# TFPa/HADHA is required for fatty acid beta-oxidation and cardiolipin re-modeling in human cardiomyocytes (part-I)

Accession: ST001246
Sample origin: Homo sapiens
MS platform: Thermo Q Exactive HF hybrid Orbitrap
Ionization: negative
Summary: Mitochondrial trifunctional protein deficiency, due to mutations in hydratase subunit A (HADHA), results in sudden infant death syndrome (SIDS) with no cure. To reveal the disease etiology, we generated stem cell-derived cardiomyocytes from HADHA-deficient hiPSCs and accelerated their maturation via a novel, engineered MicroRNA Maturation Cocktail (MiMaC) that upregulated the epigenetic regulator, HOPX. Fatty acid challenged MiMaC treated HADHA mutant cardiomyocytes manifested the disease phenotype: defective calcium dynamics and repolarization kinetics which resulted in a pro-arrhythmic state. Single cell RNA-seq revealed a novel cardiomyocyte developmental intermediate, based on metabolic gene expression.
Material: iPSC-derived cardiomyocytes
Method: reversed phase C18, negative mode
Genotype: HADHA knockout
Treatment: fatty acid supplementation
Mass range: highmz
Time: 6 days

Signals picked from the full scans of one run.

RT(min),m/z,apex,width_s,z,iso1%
4.22,1669.0390,4.0e4,2,-,-
4.22,1544.8718,3.0e4,4,-,-
4.22,1672.0941,2.5e4,4,-,-
4.22,1568.0538,1.1e5,3,-,-
4.22,1567.0599,6.7e4,3,-,-
4.22,1547.8385,4.4e4,2,1,107
4.22,1541.0447,4.1e4,3,1,93
4.22,1605.0262,3.3e4,4,-,-
4.22,1638.0462,3.2e4,3,1,96
4.22,1686.0986,3.0e4,3,1,37
4.22,1728.0505,2.9e4,3,1,94
4.22,1330.7320,2.4e4,3,1,33
4.22,1740.0339,2.2e4,9,-,-
4.22,1548.7754,1.8e4,2,2,151
4.22,1759.0651,1.6e4,3,-,-
4.22,1559.0517,1.1e5,3,1,108
4.22,1592.0384,8.6e4,3,1,88
4.22,1583.0497,7.3e4,3,-,-
4.22,1581.0361,5.6e4,3,-,-
4.22,1548.3126,5.5e4,2,1,94
4.22,1668.0730,5.4e4,3,-,-
4.22,1343.7436,4.2e4,3,-,-
4.22,1764.0767,3.9e4,3,-,-
4.22,1534.0457,3.3e4,3,1,82
4.22,1388.9411,3.0e4,3,-,-
4.22,1622.0947,2.8e4,4,-,-
4.22,1587.0146,2.5e4,2,1,69
4.22,1676.0518,2.5e4,4,-,-
4.22,1766.0847,2.4e4,3,-,-
4.22,1624.1039,2.4e4,3,1,73
4.22,1756.1224,2.2e4,3,1,107
4.22,1420.0731,1.9e4,3,1,106
4.22,1526.0711,1.9e4,3,-,-
4.22,1699.0455,1.8e4,2,-,-
4.22,1750.0653,1.6e4,2,1,124
4.22,1734.0666,3.8e4,3,-,-
4.22,1705.0675,1.9e4,4,-,-
4.22,1673.0999,1.8e4,3,-,-
4.22,1298.8773,1.7e4,3,1,53
4.23,1750.0499,1.7e4,3,1,121
